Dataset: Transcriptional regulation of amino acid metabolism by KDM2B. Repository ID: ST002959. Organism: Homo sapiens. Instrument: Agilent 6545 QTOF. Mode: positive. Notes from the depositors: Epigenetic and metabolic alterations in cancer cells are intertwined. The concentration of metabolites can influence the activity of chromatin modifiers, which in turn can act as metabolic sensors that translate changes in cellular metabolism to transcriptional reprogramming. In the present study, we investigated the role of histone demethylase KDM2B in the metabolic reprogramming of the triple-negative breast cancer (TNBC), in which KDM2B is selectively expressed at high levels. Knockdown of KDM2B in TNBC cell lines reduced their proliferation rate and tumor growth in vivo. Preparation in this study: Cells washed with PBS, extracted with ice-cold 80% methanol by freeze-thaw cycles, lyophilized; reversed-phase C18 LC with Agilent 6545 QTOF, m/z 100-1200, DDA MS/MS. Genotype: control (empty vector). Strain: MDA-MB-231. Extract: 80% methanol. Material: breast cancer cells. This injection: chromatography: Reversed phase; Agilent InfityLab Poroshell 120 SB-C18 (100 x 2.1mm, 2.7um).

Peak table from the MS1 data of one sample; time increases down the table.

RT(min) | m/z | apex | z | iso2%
0.30 | 114.0550 | 2.4e5 | - | -
0.46 | 123.0552 | 4.1e5 | - | -
0.50 | 114.0914 | 2.1e5 | - | -
0.52 | 122.9737 | 3.9e5 | - | -
0.54 | 136.9893 | 3.9e5 | - | -
0.78 | 114.0914 | 2.3e5 | - | -
0.80 | 136.9528 | 3.5e5 | - | -
0.93 | 125.0387 | 4.3e5 | - | -
0.93 | 111.0234 | 2.6e5 | - | -
0.93 | 302.1393 | 1.8e5 | - | -
0.95 | 245.0812 | 3.0e5 | - | -
0.95 | 246.0893 | 2.5e5 | - | -
0.95 | 114.0549 | 2.2e5 | - | -
0.95 | 205.4373 | 2.0e5 | - | -
0.95 | 201.0999 | 1.6e5 | - | -
0.96 | 287.1745 | 2.9e5 | - | -
0.96 | 254.1326 | 1.9e5 | - | -
0.97 | 291.6394 | 1.0e6 | 2 | -
0.97 | 200.7653 | 9.0e5 | - | -
0.97 | 343.1436 | 5.5e5 | 2 | -
0.97 | 85.5906 | 3.9e5 | - | -
0.97 | 215.1395 | 1.8e5 | - | -
0.98 | 271.1971 | 1.1e6 | 1 | 14
0.98 | 102.6169 | 1.0e6 | - | -
0.98 | 325.6265 | 4.6e5 | 2 | -
0.98 | 230.1168 | 3.5e5 | - | -
0.98 | 216.1370 | 3.1e5 | - | -
0.98 | 344.0966 | 2.8e5 | - | -
0.98 | 401.1545 | 1.6e5 | - | -
0.99 | 328.1194 | 7.4e5 | 1 | 29
0.99 | 330.9297 | 4.0e5 | 1 | -
0.99 | 385.1777 | 3.3e5 | 1 | -
0.99 | 173.1700 | 3.2e5 | - | -
0.99 | 136.6016 | 2.7e5 | - | -
0.99 | 301.9738 | 2.3e5 | - | -
0.99 | 416.9151 | 2.2e5 | - | -
0.99 | 249.9614 | 2.0e5 | - | -
1.00 | 286.9576 | 9.4e5 | - | -
1.00 | 183.1412 | 8.2e5 | 2 | -
1.00 | 300.9735 | 5.6e5 | - | -
